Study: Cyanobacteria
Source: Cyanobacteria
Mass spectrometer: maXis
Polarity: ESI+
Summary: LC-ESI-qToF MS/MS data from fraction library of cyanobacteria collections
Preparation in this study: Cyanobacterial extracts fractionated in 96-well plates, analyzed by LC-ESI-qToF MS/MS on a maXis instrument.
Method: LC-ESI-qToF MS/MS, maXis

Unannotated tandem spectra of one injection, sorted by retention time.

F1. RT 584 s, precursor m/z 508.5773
```text
{144.0787, 104}
{201.0980, 82}
{226.9453, 86}
{239.1540, 86}
{270.3168, 82}
{284.3321, 84}
{292.7295, 88}
{300.1964, 108}
{306.8959, 84}
{327.1987, 88}
{369.8632, 106}
{373.9046, 86}
{439.1360, 108}
{442.8809, 90}
{463.3333, 100}
{483.2844, 86}
{493.5546, 98}
{508.5780, 999}
```

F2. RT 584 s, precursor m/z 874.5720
```text
{226.9499, 70}
{246.1116, 50}
{250.1439, 68}
{264.1195, 53}
{363.1849, 95}
{395.2447, 55}
{430.9125, 43}
{463.2942, 50}
{473.2573, 48}
{474.2600, 45}
{480.6540, 37}
{491.2702, 38}
{548.3558, 39}
{618.3711, 999}
{619.3712, 271}
{620.3799, 103}
{621.3679, 34}
{874.5737, 316}
```

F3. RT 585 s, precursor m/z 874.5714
```text
{226.9514, 36}
{246.1067, 57}
{250.1033, 40}
{250.1421, 35}
{264.1194, 35}
{268.1461, 29}
{363.1798, 101}
{377.2380, 39}
{378.1843, 46}
{395.2545, 42}
{491.2703, 65}
{505.3237, 32}
{618.3737, 999}
{619.3767, 367}
{620.3839, 87}
{621.3745, 32}
{709.1429, 29}
{874.5743, 274}
```

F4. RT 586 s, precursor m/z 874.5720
```text
{212.1598, 32}
{226.9555, 40}
{246.1079, 37}
{250.1096, 32}
{264.1157, 33}
{331.1523, 40}
{363.1876, 43}
{378.1857, 56}
{395.2494, 37}
{455.3458, 37}
{473.2587, 54}
{483.3363, 35}
{491.2715, 77}
{600.3665, 57}
{618.3701, 999}
{619.3728, 371}
{620.3734, 56}
{874.5732, 335}
```

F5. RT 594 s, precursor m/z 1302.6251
```text
{197.9830, 29}
{226.9500, 28}
{316.2223, 20}
{559.2359, 22}
{559.2779, 40}
{560.2755, 26}
{633.3075, 257}
{634.3111, 148}
{635.3204, 20}
{650.3033, 29}
{651.3170, 999}
{652.0245, 22}
{652.3184, 496}
{653.3237, 101}
{654.3253, 37}
{655.3325, 23}
{659.0385, 27}
{673.3029, 57}
```

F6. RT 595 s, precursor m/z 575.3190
```text
{110.1090, 76}
{135.0449, 149}
{136.0430, 72}
{137.0579, 59}
{138.0877, 84}
{140.0367, 61}
{153.0542, 67}
{158.9646, 58}
{166.0854, 203}
{216.9058, 59}
{248.0932, 134}
{249.0957, 100}
{252.2683, 65}
{404.3141, 82}
{426.2840, 59}
{511.2689, 60}
{540.3553, 80}
{575.3209, 999}
```

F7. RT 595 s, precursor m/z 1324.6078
```text
{226.9510, 120}
{308.9036, 67}
{310.9253, 65}
{456.8659, 65}
{465.2204, 71}
{576.3174, 78}
{599.2650, 63}
{613.3245, 63}
{673.2984, 999}
{674.3066, 619}
{675.2954, 257}
{675.3655, 92}
{676.2979, 75}
{695.1785, 65}
{717.2488, 63}
{933.5227, 75}
{1239.2448, 67}
{1324.6208, 211}
```

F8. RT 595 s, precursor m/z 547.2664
```text
{270.3268, 94}
{292.2394, 82}
{315.2215, 86}
{413.2581, 91}
{461.2794, 82}
{469.3117, 82}
{473.1982, 225}
{475.2181, 187}
{476.2174, 123}
{476.2565, 114}
{487.2414, 104}
{489.2159, 99}
{504.2468, 232}
{516.2516, 86}
{517.2476, 155}
{517.9010, 84}
{545.3340, 99}
{547.2719, 999}
```

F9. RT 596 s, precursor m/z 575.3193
```text
{134.0585, 92}
{135.0423, 78}
{138.0914, 100}
{153.0542, 124}
{166.0866, 230}
{167.0887, 162}
{220.0957, 49}
{248.0905, 145}
{249.1000, 48}
{252.2656, 53}
{279.1342, 49}
{301.1179, 44}
{404.3186, 113}
{405.3171, 75}
{539.3442, 142}
{540.3574, 49}
{573.4360, 67}
{575.3203, 999}
```

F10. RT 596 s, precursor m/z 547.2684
```text
{265.9596, 145}
{296.9019, 88}
{305.2589, 84}
{473.2055, 145}
{475.2156, 121}
{476.2179, 144}
{476.2570, 114}
{477.2547, 88}
{481.2569, 132}
{486.3299, 84}
{487.2063, 147}
{488.2489, 114}
{491.2462, 130}
{506.2498, 127}
{516.2483, 106}
{532.2433, 86}
{541.3456, 99}
{547.2712, 999}
```

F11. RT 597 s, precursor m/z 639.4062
```text
{149.0978, 110}
{171.0577, 107}
{177.1077, 107}
{337.8612, 114}
{363.9314, 157}
{371.1657, 112}
{372.2669, 114}
{422.2641, 121}
{465.2845, 116}
{499.9021, 168}
{517.2261, 105}
{535.2826, 107}
{540.2255, 105}
{559.2674, 179}
{569.2988, 137}
{595.4366, 114}
{636.3856, 168}
{639.4056, 999}
```

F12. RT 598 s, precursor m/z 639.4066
```text
{265.9626, 92}
{283.2683, 145}
{310.3145, 167}
{329.1742, 94}
{379.9242, 101}
{460.2321, 103}
{473.1043, 105}
{491.9063, 94}
{499.4123, 108}
{503.2486, 112}
{546.7468, 99}
{569.3170, 140}
{574.7076, 101}
{621.3842, 99}
{628.4689, 156}
{637.3078, 228}
{637.3654, 143}
{639.4048, 999}
```

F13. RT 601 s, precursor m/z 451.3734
```text
{107.0892, 61}
{107.9643, 58}
{156.8737, 69}
{233.0290, 57}
{242.0808, 58}
{289.2396, 68}
{290.7919, 57}
{301.1663, 68}
{413.2720, 277}
{413.3389, 81}
{414.3230, 66}
{419.7733, 78}
{443.8324, 65}
{448.2164, 63}
{449.2020, 109}
{449.2704, 60}
{449.3668, 65}
{451.3747, 999}
```

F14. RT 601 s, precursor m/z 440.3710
```text
{147.1171, 54}
{148.0968, 83}
{161.1325, 61}
{257.1887, 49}
{265.9727, 50}
{366.3351, 142}
{380.3524, 999}
{380.4099, 52}
{381.3546, 228}
{382.3635, 136}
{383.3318, 94}
{398.3627, 59}
{401.3406, 365}
{402.3472, 275}
{408.3463, 304}
{437.2307, 68}
{438.2384, 62}
{440.3729, 430}
```

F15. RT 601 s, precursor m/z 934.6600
```text
{195.0147, 74}
{226.9510, 147}
{290.0424, 74}
{362.9283, 93}
{402.3298, 115}
{462.3536, 999}
{462.4590, 82}
{463.3619, 381}
{466.5268, 106}
{492.5446, 82}
{494.5624, 292}
{495.3005, 281}
{495.5626, 80}
{496.3122, 89}
{584.9305, 76}
{634.2709, 93}
{634.8951, 74}
{934.6508, 92}
```

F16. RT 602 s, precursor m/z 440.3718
```text
{148.0955, 118}
{185.1292, 64}
{306.8931, 63}
{366.3361, 180}
{367.3452, 82}
{380.3510, 999}
{381.3565, 328}
{382.3494, 57}
{383.3616, 51}
{384.3365, 78}
{398.3588, 177}
{401.3404, 299}
{402.3430, 80}
{408.3480, 207}
{409.3456, 103}
{437.2334, 103}
{438.2399, 82}
{440.3732, 654}
```

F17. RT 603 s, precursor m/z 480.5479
```text
{188.1009, 54}
{271.3224, 44}
{271.7750, 49}
{275.0593, 43}
{277.9186, 47}
{289.7068, 61}
{291.2162, 45}
{300.0312, 47}
{301.1592, 46}
{312.2109, 48}
{395.1372, 42}
{401.4766, 48}
{417.4927, 44}
{441.3326, 79}
{451.2339, 45}
{477.3998, 45}
{478.3335, 183}
{480.5500, 999}
```

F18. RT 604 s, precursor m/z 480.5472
```text
{177.1261, 52}
{210.0403, 49}
{210.9817, 58}
{226.9470, 54}
{242.2951, 46}
{270.3199, 61}
{281.1794, 58}
{370.1730, 63}
{395.1369, 67}
{398.3559, 55}
{413.2646, 85}
{430.8134, 51}
{434.3609, 54}
{441.0062, 46}
{441.2821, 48}
{477.4781, 58}
{478.3247, 108}
{480.5492, 999}
```

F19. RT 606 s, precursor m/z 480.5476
```text
{133.0878, 36}
{179.1104, 29}
{242.2834, 57}
{261.1230, 32}
{276.9473, 32}
{296.0042, 31}
{303.1797, 26}
{307.2897, 29}
{348.1747, 28}
{413.1489, 26}
{413.2672, 27}
{439.1278, 27}
{441.3166, 51}
{441.3661, 28}
{459.8614, 31}
{463.4063, 60}
{474.3091, 30}
{480.5506, 999}
```

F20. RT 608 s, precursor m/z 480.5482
```text
{144.0788, 33}
{155.1435, 31}
{228.2667, 36}
{232.1275, 32}
{237.0596, 38}
{242.2852, 40}
{243.9361, 32}
{260.8883, 32}
{343.8801, 29}
{397.1496, 27}
{413.2662, 36}
{439.2965, 29}
{440.2922, 32}
{462.5070, 29}
{474.3138, 35}
{477.3773, 50}
{478.5043, 33}
{480.5481, 999}
```

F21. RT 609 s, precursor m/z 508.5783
```text
{125.0617, 63}
{128.9520, 60}
{144.0787, 69}
{163.1090, 58}
{186.0891, 58}
{190.8734, 73}
{242.2820, 67}
{243.1254, 73}
{256.2414, 77}
{325.0530, 63}
{374.8096, 63}
{381.1864, 63}
{445.3578, 70}
{466.3757, 66}
{506.3557, 61}
{506.5317, 66}
{506.8188, 61}
{508.5797, 999}
```

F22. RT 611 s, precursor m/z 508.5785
```text
{139.0751, 126}
{226.9471, 112}
{245.1280, 70}
{249.1453, 60}
{294.1068, 79}
{306.8966, 87}
{319.7961, 62}
{359.2688, 61}
{381.0892, 60}
{381.1825, 61}
{398.8011, 61}
{416.7732, 67}
{437.2351, 86}
{454.2235, 61}
{491.4107, 250}
{493.5458, 60}
{506.2857, 93}
{508.5787, 999}
```

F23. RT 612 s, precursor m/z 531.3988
```text
{127.0707, 81}
{158.9619, 58}
{197.0321, 63}
{199.0964, 85}
{203.1381, 63}
{226.9550, 175}
{277.2190, 61}
{284.2987, 61}
{305.1478, 75}
{327.9337, 76}
{395.7983, 81}
{451.7838, 63}
{514.3607, 63}
{528.3754, 71}
{529.3146, 151}
{529.5442, 66}
{529.8074, 219}
{531.4036, 999}
```

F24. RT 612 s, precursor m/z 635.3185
```text
{158.9632, 33}
{226.9500, 89}
{362.9236, 86}
{430.9156, 85}
{460.2301, 34}
{461.2299, 85}
{462.2398, 38}
{473.2270, 35}
{533.2599, 57}
{534.2616, 62}
{535.2630, 61}
{535.3290, 44}
{561.2842, 276}
{562.2922, 300}
{563.2976, 207}
{564.2983, 79}
{632.4649, 33}
{635.3225, 999}
```

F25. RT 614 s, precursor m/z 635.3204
```text
{158.9641, 22}
{226.9525, 27}
{362.9275, 26}
{430.9216, 22}
{459.2168, 23}
{460.2209, 54}
{461.2353, 68}
{462.2337, 31}
{517.2612, 26}
{533.2523, 33}
{534.2612, 27}
{561.2839, 334}
{562.2886, 157}
{563.2982, 132}
{564.3008, 59}
{589.2805, 31}
{607.2913, 50}
{635.3226, 999}
```

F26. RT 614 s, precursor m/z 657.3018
```text
{215.0660, 33}
{226.9614, 37}
{231.0674, 33}
{249.1988, 32}
{301.1731, 33}
{363.1119, 40}
{485.2247, 31}
{535.2875, 32}
{539.2349, 45}
{556.3781, 33}
{560.2954, 32}
{585.2765, 77}
{586.2750, 49}
{589.4340, 48}
{591.4467, 42}
{612.2505, 32}
{655.4329, 58}
{657.3033, 999}
```

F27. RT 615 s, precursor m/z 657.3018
```text
{185.8855, 34}
{238.9048, 32}
{254.0637, 33}
{317.9055, 34}
{362.2286, 35}
{456.8430, 62}
{485.2245, 36}
{501.3315, 49}
{524.8195, 37}
{539.2346, 61}
{589.4377, 74}
{590.4385, 44}
{591.4544, 51}
{612.9792, 39}
{615.4011, 41}
{648.9302, 36}
{655.4614, 38}
{657.3015, 999}
```

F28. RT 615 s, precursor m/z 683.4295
```text
{158.9620, 91}
{198.0754, 55}
{226.9615, 66}
{279.2007, 69}
{291.2297, 56}
{306.1671, 73}
{362.9322, 62}
{387.1155, 56}
{414.2740, 62}
{419.2268, 70}
{485.2727, 74}
{505.3233, 59}
{598.3248, 59}
{613.3447, 139}
{635.3409, 70}
{679.2966, 56}
{681.5081, 65}
{683.4343, 999}
```

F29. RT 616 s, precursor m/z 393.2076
```text
{111.0466, 47}
{167.0298, 52}
{226.9531, 50}
{254.0290, 71}
{258.0192, 68}
{275.9878, 52}
{305.1722, 45}
{306.8957, 51}
{309.9891, 57}
{334.9594, 47}
{349.8405, 59}
{357.2763, 51}
{390.2234, 47}
{390.2509, 47}
{391.2026, 50}
{391.2742, 46}
{393.2084, 999}
```

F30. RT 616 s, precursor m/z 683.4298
```text
{129.9879, 69}
{202.9567, 74}
{203.1212, 71}
{379.3121, 69}
{400.8430, 79}
{499.9159, 77}
{503.2678, 77}
{510.9136, 71}
{517.2130, 83}
{545.8611, 88}
{564.2740, 74}
{575.2670, 71}
{602.3142, 79}
{613.2952, 74}
{643.3304, 72}
{656.3046, 198}
{680.4752, 80}
{683.4328, 999}
```

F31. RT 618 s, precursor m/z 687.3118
```text
{158.9621, 83}
{163.9413, 68}
{509.1942, 150}
{541.2366, 102}
{556.2576, 72}
{557.2798, 64}
{584.2568, 78}
{599.2631, 80}
{600.2589, 98}
{600.2787, 77}
{602.2603, 68}
{656.2933, 246}
{657.2999, 208}
{658.2919, 87}
{683.4341, 150}
{684.4360, 103}
{685.4283, 80}
{687.3132, 999}
```

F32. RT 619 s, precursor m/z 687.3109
```text
{226.9507, 55}
{295.2274, 32}
{509.1939, 68}
{510.1932, 40}
{541.2161, 83}
{556.2396, 32}
{559.2707, 53}
{599.2628, 44}
{611.2530, 34}
{643.2998, 47}
{655.2937, 60}
{656.2912, 184}
{657.3035, 130}
{658.3264, 60}
{683.4297, 55}
{684.4338, 64}
{685.4439, 52}
{687.3133, 999}
```

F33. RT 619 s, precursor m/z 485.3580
```text
{132.9363, 39}
{207.1373, 41}
{226.9516, 41}
{310.2062, 43}
{311.2833, 40}
{333.2167, 43}
{414.9875, 39}
{420.2382, 48}
{438.8442, 41}
{442.2957, 38}
{450.7268, 48}
{467.2143, 44}
{482.2613, 64}
{483.2506, 98}
{483.2801, 81}
{483.3354, 59}
{483.5378, 51}
{485.3584, 999}
```

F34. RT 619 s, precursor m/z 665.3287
```text
{158.9662, 227}
{189.0876, 91}
{226.9526, 236}
{252.8831, 95}
{253.8751, 93}
{283.2643, 144}
{490.2398, 104}
{513.2295, 146}
{559.2679, 829}
{560.2701, 384}
{577.2886, 125}
{587.2597, 291}
{593.2711, 161}
{633.3032, 244}
{634.2976, 127}
{634.9677, 127}
{662.4594, 150}
{665.3311, 999}
```

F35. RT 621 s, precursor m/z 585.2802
```text
{174.9371, 76}
{303.2657, 68}
{311.9272, 76}
{323.2219, 66}
{330.8556, 75}
{337.1554, 71}
{345.9053, 65}
{413.2861, 80}
{437.2361, 78}
{449.1603, 66}
{502.7584, 75}
{510.3374, 81}
{516.3845, 80}
{541.3640, 68}
{554.8904, 93}
{582.8861, 142}
{583.3356, 126}
{585.2836, 999}
```

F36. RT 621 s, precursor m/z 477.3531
```text
{135.0002, 151}
{158.9595, 174}
{233.9229, 182}
{256.8789, 151}
{270.9880, 139}
{284.2985, 210}
{409.2017, 166}
{459.2784, 143}
{460.2864, 174}
{474.3391, 151}
{474.3695, 147}
{475.2108, 178}
{475.2841, 115}
{475.3010, 206}
{475.3496, 206}
{477.3518, 999}
```

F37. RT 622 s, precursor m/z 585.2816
```text
{156.1069, 45}
{158.9640, 88}
{199.1750, 53}
{211.7805, 47}
{277.2223, 53}
{307.2373, 42}
{350.9766, 46}
{357.2837, 43}
{379.9169, 43}
{447.9063, 62}
{457.2793, 47}
{518.1184, 50}
{554.3560, 48}
{582.3552, 53}
{583.2762, 54}
{583.3366, 61}
{583.3815, 43}
{585.2857, 999}
```

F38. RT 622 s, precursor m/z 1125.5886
```text
{226.9485, 48}
{362.9212, 14}
{435.1041, 11}
{453.1512, 12}
{535.2759, 14}
{562.2932, 129}
{563.3015, 999}
{563.4418, 11}
{564.3051, 391}
{565.3057, 83}
{566.1617, 10}
{566.3139, 20}
{566.8832, 16}
{567.3100, 19}
{585.2849, 29}
{586.2740, 12}
{587.2769, 15}
{636.3174, 11}
```

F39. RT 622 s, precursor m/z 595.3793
```text
{90.9765, 94}
{133.0855, 109}
{184.8845, 135}
{189.0930, 104}
{252.8756, 131}
{256.9110, 98}
{261.1648, 96}
{303.0827, 96}
{320.8665, 89}
{384.7151, 107}
{439.9999, 126}
{492.5428, 144}
{503.3345, 94}
{525.2900, 592}
{563.3334, 104}
{593.2719, 163}
{593.4394, 109}
{595.3809, 999}
```

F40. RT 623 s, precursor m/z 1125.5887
```text
{226.9513, 42}
{273.1780, 14}
{355.9421, 14}
{362.9200, 18}
{411.2136, 15}
{430.9077, 16}
{431.1859, 18}
{447.9005, 14}
{469.9158, 14}
{548.5474, 16}
{562.2934, 127}
{563.3025, 999}
{564.3027, 486}
{564.8842, 15}
{565.3059, 158}
{585.2844, 15}
{586.2894, 15}
{694.8326, 15}
```

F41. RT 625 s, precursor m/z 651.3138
```text
{129.9881, 92}
{158.9626, 180}
{226.9566, 135}
{340.3534, 90}
{415.2590, 95}
{430.9201, 133}
{447.9047, 99}
{463.2157, 177}
{543.2412, 95}
{550.2582, 187}
{562.2819, 109}
{564.2720, 104}
{578.2847, 659}
{579.2908, 310}
{585.2816, 116}
{585.3587, 109}
{649.4488, 270}
{651.3149, 999}
```

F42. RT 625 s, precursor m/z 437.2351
```text
{93.0766, 97}
{165.0107, 123}
{184.8890, 86}
{185.8991, 86}
{209.0724, 88}
{305.2485, 81}
{317.7813, 86}
{320.8692, 70}
{322.7963, 97}
{362.3446, 119}
{371.2232, 110}
{393.3076, 86}
{398.7853, 97}
{434.2177, 92}
{434.2657, 79}
{435.1828, 123}
{435.2306, 143}
{437.2354, 999}
```

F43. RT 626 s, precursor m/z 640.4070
```text
{183.1065, 270}
{226.9513, 264}
{227.1271, 248}
{239.1263, 349}
{283.2291, 233}
{283.2728, 285}
{515.9008, 243}
{520.5901, 222}
{521.5760, 211}
{538.2891, 217}
{569.3205, 238}
{625.4297, 233}
{636.6486, 238}
{637.3920, 338}
{637.4265, 285}
{637.4550, 322}
{638.2227, 217}
{640.4145, 999}
```

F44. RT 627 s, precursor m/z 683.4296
```text
{128.9553, 100}
{263.1690, 122}
{384.1607, 102}
{465.2384, 149}
{480.2502, 166}
{504.2557, 100}
{510.1968, 158}
{527.2078, 141}
{542.2292, 213}
{549.2737, 195}
{550.2831, 116}
{574.7318, 104}
{593.2720, 428}
{594.2750, 200}
{642.2836, 272}
{643.2870, 245}
{681.3246, 516}
{683.4312, 999}
```

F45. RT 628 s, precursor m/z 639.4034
```text
{158.9670, 120}
{226.9514, 82}
{283.1788, 70}
{296.9877, 68}
{311.2972, 120}
{336.9253, 76}
{351.2450, 71}
{362.9320, 68}
{404.9119, 59}
{427.8363, 61}
{430.9055, 72}
{533.4056, 63}
{569.3083, 92}
{571.9394, 61}
{619.2965, 63}
{637.1810, 104}
{637.8796, 61}
{639.4069, 999}
```

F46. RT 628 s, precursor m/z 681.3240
```text
{135.0049, 249}
{185.8936, 360}
{204.1008, 222}
{295.2000, 280}
{429.2659, 226}
{501.2246, 333}
{503.2436, 275}
{549.2902, 298}
{550.2896, 275}
{593.2755, 631}
{594.2798, 533}
{594.3978, 249}
{613.3321, 306}
{677.4625, 231}
{677.5016, 253}
{678.4918, 595}
{679.4004, 298}
{681.3286, 999}
```

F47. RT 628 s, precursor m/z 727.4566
```text
{120.9890, 94}
{200.9540, 87}
{252.8771, 220}
{275.1583, 100}
{288.0762, 87}
{307.1779, 115}
{311.2542, 249}
{311.9331, 85}
{362.1188, 85}
{382.3141, 85}
{423.2831, 100}
{527.3278, 117}
{592.8253, 145}
{641.3778, 113}
{668.1436, 107}
{724.5186, 126}
{725.4198, 98}
{727.4571, 999}
```

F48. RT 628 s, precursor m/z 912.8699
```text
{129.9903, 47}
{158.9661, 51}
{226.9509, 56}
{281.9477, 45}
{296.9431, 51}
{300.9762, 46}
{311.9120, 45}
{313.0872, 58}
{362.9439, 55}
{367.1620, 46}
{367.2116, 48}
{494.5630, 999}
{495.5677, 348}
{496.5738, 216}
{497.5774, 61}
{566.9100, 56}
{605.8895, 62}
{910.6397, 51}
```

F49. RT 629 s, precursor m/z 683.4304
```text
{96.0804, 87}
{159.0698, 77}
{226.9513, 256}
{257.0798, 77}
{315.1540, 85}
{441.3113, 83}
{498.9144, 83}
{527.2072, 135}
{528.1951, 111}
{534.2145, 107}
{541.2183, 145}
{614.3594, 98}
{615.3734, 87}
{642.2748, 119}
{663.3878, 85}
{681.3290, 213}
{681.4246, 113}
{683.4306, 999}
```

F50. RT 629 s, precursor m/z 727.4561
```text
{161.0211, 86}
{226.9544, 179}
{252.8788, 126}
{311.2549, 118}
{336.9335, 75}
{388.8637, 87}
{456.8383, 86}
{502.9010, 113}
{524.8322, 123}
{527.3276, 118}
{569.3147, 69}
{592.8090, 70}
{657.3858, 75}
{685.4396, 83}
{724.5032, 77}
{725.1449, 116}
{725.4800, 75}
{727.4584, 999}
```

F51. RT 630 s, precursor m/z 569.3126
```text
{129.0525, 83}
{155.0294, 80}
{158.9628, 209}
{226.9502, 383}
{228.9482, 71}
{294.9435, 78}
{296.9532, 71}
{326.9465, 83}
{331.1669, 92}
{362.9269, 360}
{430.9110, 360}
{493.2846, 73}
{536.9919, 87}
{560.3089, 88}
{562.3412, 78}
{566.6221, 92}
{567.2840, 103}
{569.3144, 999}
```

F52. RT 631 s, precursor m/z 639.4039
```text
{121.0655, 82}
{158.9663, 85}
{200.1028, 80}
{200.9426, 80}
{216.9290, 85}
{226.9560, 70}
{243.1097, 70}
{284.2950, 77}
{333.1220, 70}
{401.9310, 69}
{432.9227, 83}
{437.1569, 72}
{512.2724, 73}
{553.3008, 75}
{569.3102, 90}
{619.4312, 73}
{637.4278, 80}
{639.4048, 999}
```

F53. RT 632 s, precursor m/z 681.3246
```text
{261.1101, 43}
{465.2289, 40}
{466.2359, 41}
{480.2513, 51}
{503.2428, 215}
{504.2473, 45}
{549.2830, 114}
{575.2698, 43}
{593.2759, 495}
{594.2823, 284}
{595.2807, 84}
{607.2878, 44}
{635.2778, 91}
{636.2846, 43}
{677.4868, 45}
{678.4828, 47}
{679.4811, 52}
{681.3270, 999}
```

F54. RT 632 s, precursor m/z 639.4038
```text
{122.0993, 69}
{158.9602, 83}
{159.0098, 65}
{161.1324, 63}
{177.1316, 75}
{226.9503, 88}
{271.0865, 64}
{283.2660, 64}
{302.1825, 84}
{311.2903, 73}
{362.9279, 109}
{364.9232, 68}
{432.9770, 61}
{437.1365, 63}
{454.3043, 68}
{550.2622, 65}
{570.3355, 114}
{639.4068, 999}
```

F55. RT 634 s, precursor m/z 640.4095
```text
{109.1025, 251}
{129.9858, 220}
{136.0963, 202}
{203.0075, 220}
{265.1790, 211}
{284.2617, 198}
{294.9504, 233}
{306.8989, 202}
{374.1779, 211}
{403.9607, 251}
{423.1029, 255}
{438.1772, 282}
{519.6823, 246}
{571.0306, 202}
{576.3553, 216}
{607.3797, 194}
{637.5378, 180}
{640.4086, 999}
```

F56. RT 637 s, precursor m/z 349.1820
```text
{135.8713, 66}
{161.1351, 39}
{236.7596, 41}
{261.1264, 43}
{281.0464, 55}
{340.8826, 44}
{346.1649, 62}
{347.1608, 41}
{349.1850, 999}
```

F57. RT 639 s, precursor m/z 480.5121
```text
{95.0901, 51}
{120.9956, 48}
{141.1293, 47}
{164.0865, 47}
{209.0379, 48}
{226.9472, 79}
{227.1302, 47}
{228.2341, 102}
{256.2622, 112}
{264.2584, 49}
{275.2112, 50}
{284.3053, 113}
{285.2894, 47}
{441.2969, 583}
{442.3008, 247}
{477.1958, 53}
{478.3225, 65}
{480.5163, 999}
```

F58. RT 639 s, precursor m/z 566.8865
```text
{158.9642, 374}
{184.8883, 229}
{226.9521, 999}
{294.9359, 503}
{362.9254, 781}
{378.8934, 229}
{430.9126, 587}
{465.2675, 175}
{496.3398, 191}
{498.9011, 267}
{529.3043, 183}
{534.3300, 183}
{563.2900, 461}
{564.3024, 522}
{564.6116, 221}
{564.7277, 221}
{565.2958, 278}
{565.3449, 248}
```

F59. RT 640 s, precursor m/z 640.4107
```text
{122.0971, 217}
{225.1071, 217}
{244.1323, 182}
{294.9402, 200}
{301.1696, 426}
{302.1945, 295}
{339.1172, 213}
{494.5943, 235}
{504.9432, 178}
{506.8457, 191}
{530.0234, 191}
{567.3224, 196}
{569.3104, 248}
{613.8865, 182}
{637.3189, 274}
{637.5480, 196}
{637.7440, 191}
{640.4133, 999}
```

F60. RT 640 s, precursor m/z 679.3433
```text
{173.1308, 468}
{197.9718, 450}
{200.9525, 999}
{201.0500, 423}
{257.0545, 432}
{257.0928, 441}
{306.9897, 486}
{456.8403, 567}
{456.8701, 441}
{472.8993, 441}
{507.0115, 441}
{559.2679, 567}
{560.2743, 522}
{587.2554, 558}
{634.2990, 495}
{653.7914, 450}
{677.4246, 693}
{677.4824, 963}
```

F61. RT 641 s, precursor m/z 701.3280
```text
{129.9857, 69}
{158.9642, 383}
{226.9517, 430}
{227.9513, 105}
{336.8338, 69}
{355.2623, 70}
{362.9274, 234}
{430.9121, 622}
{432.9062, 79}
{498.9036, 80}
{556.2444, 70}
{566.8899, 83}
{599.2586, 76}
{656.3000, 136}
{657.3004, 202}
{697.4375, 82}
{699.4045, 71}
{701.3303, 999}
```

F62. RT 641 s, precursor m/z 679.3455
```text
{158.9669, 297}
{169.0825, 259}
{191.1125, 265}
{211.1378, 340}
{226.9546, 432}
{247.2028, 243}
{257.1022, 346}
{280.9225, 259}
{362.9296, 297}
{472.8947, 302}
{541.2156, 270}
{559.2682, 999}
{560.2708, 346}
{560.3843, 254}
{613.3396, 346}
{676.5808, 254}
{677.4821, 427}
{679.3489, 610}
```

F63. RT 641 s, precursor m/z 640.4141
```text
{129.9812, 132}
{189.1476, 185}
{226.9560, 249}
{267.0511, 141}
{283.2617, 226}
{301.1682, 152}
{331.1887, 164}
{375.1754, 135}
{389.2131, 146}
{422.9758, 155}
{430.9185, 141}
{441.3072, 141}
{514.2924, 132}
{553.3003, 208}
{569.3069, 237}
{570.3239, 144}
{604.3666, 155}
{640.4099, 999}
```

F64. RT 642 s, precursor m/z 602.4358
```text
{122.0970, 46}
{158.9644, 42}
{226.9529, 66}
{264.9249, 33}
{322.2335, 48}
{323.2359, 38}
{362.9272, 44}
{376.2467, 297}
{377.2480, 76}
{378.2536, 38}
{401.9443, 40}
{417.2563, 34}
{430.9065, 34}
{469.3239, 35}
{515.2449, 34}
{551.8327, 39}
{599.3452, 38}
{602.4391, 999}
```

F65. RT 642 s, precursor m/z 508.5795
```text
{155.0838, 61}
{204.1033, 77}
{226.9547, 89}
{253.0619, 66}
{276.1526, 61}
{307.9279, 67}
{308.8961, 58}
{397.6647, 62}
{423.1229, 58}
{427.3583, 61}
{428.2763, 62}
{437.2352, 63}
{441.2955, 223}
{442.2976, 133}
{465.5373, 68}
{471.8063, 59}
{506.5731, 59}
{508.5784, 999}
```

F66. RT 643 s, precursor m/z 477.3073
```text
{125.1350, 404}
{163.1469, 454}
{228.2289, 394}
{228.2710, 404}
{236.1194, 626}
{240.2661, 525}
{256.2636, 999}
{298.3005, 434}
{306.8776, 383}
{307.9035, 404}
{363.8170, 404}
{366.9023, 454}
{431.3461, 565}
{439.3482, 404}
{473.3509, 414}
{474.3519, 424}
{475.2962, 545}
{475.4403, 424}
```

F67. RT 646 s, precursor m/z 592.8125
```text
{158.9653, 519}
{226.9461, 627}
{252.8780, 999}
{259.1229, 490}
{272.1127, 607}
{320.8729, 959}
{371.3303, 509}
{436.9529, 548}
{455.3130, 685}
{456.8377, 950}
{461.2831, 627}
{495.5680, 480}
{498.0256, 480}
{509.2721, 480}
{525.2843, 793}
{573.4021, 607}
{589.3849, 490}
{589.4248, 764}
```

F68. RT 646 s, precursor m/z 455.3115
```text
{182.8912, 34}
{216.9293, 33}
{227.2502, 33}
{252.8743, 59}
{270.9784, 34}
{281.7574, 36}
{320.8613, 62}
{340.9597, 37}
{365.2199, 37}
{388.2208, 33}
{412.3120, 36}
{412.3686, 35}
{417.3140, 48}
{419.2474, 33}
{437.4862, 57}
{453.2479, 94}
{453.7828, 36}
{455.3149, 999}
```

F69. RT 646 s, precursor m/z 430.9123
```text
{107.9684, 69}
{127.1492, 65}
{149.0203, 50}
{150.0305, 64}
{158.9603, 141}
{161.0138, 57}
{226.9153, 56}
{226.9521, 999}
{227.9548, 104}
{229.1202, 60}
{291.1891, 57}
{293.1703, 65}
{316.1657, 65}
{411.3623, 60}
{415.2520, 52}
{428.2359, 61}
{428.9982, 50}
{429.3055, 112}
```

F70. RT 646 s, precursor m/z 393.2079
```text
{158.9621, 114}
{218.9066, 65}
{226.9557, 129}
{227.9498, 67}
{256.9589, 64}
{360.7871, 64}
{390.2628, 74}
{391.1163, 55}
{391.1982, 80}
{391.2856, 59}
{393.2097, 999}
```

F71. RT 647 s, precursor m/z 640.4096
```text
{158.9621, 315}
{180.0627, 203}
{243.8367, 203}
{301.1800, 381}
{306.8817, 195}
{311.3009, 207}
{343.1756, 203}
{348.7840, 191}
{378.4095, 203}
{391.1832, 191}
{457.2494, 207}
{510.8433, 195}
{569.3186, 265}
{637.4189, 224}
{638.4087, 203}
{638.5889, 191}
{638.6241, 211}
{640.4152, 999}
```

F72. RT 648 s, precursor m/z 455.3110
```text
{158.9673, 29}
{179.0281, 27}
{184.8929, 28}
{195.0955, 25}
{251.0153, 24}
{288.0902, 33}
{343.1355, 29}
{369.6763, 25}
{372.1716, 24}
{387.2533, 25}
{413.2587, 67}
{417.3356, 28}
{441.3207, 24}
{452.2329, 25}
{452.2753, 32}
{453.2952, 43}
{453.5142, 37}
{455.3138, 999}
```

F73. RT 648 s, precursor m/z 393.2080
```text
{120.9848, 39}
{158.9635, 135}
{226.9506, 61}
{232.0884, 46}
{313.1934, 40}
{345.1957, 44}
{349.2896, 40}
{390.2602, 39}
{391.1935, 30}
{391.3412, 43}
{393.2113, 999}
```

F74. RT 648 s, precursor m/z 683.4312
```text
{129.9792, 88}
{160.9685, 58}
{226.9528, 71}
{247.1330, 58}
{307.1471, 66}
{427.2321, 60}
{458.3566, 59}
{465.2467, 59}
{483.1977, 66}
{495.5649, 73}
{511.3101, 71}
{520.5729, 65}
{535.3297, 71}
{567.8686, 60}
{662.4107, 69}
{680.3356, 62}
{681.3802, 150}
{683.4358, 999}
```
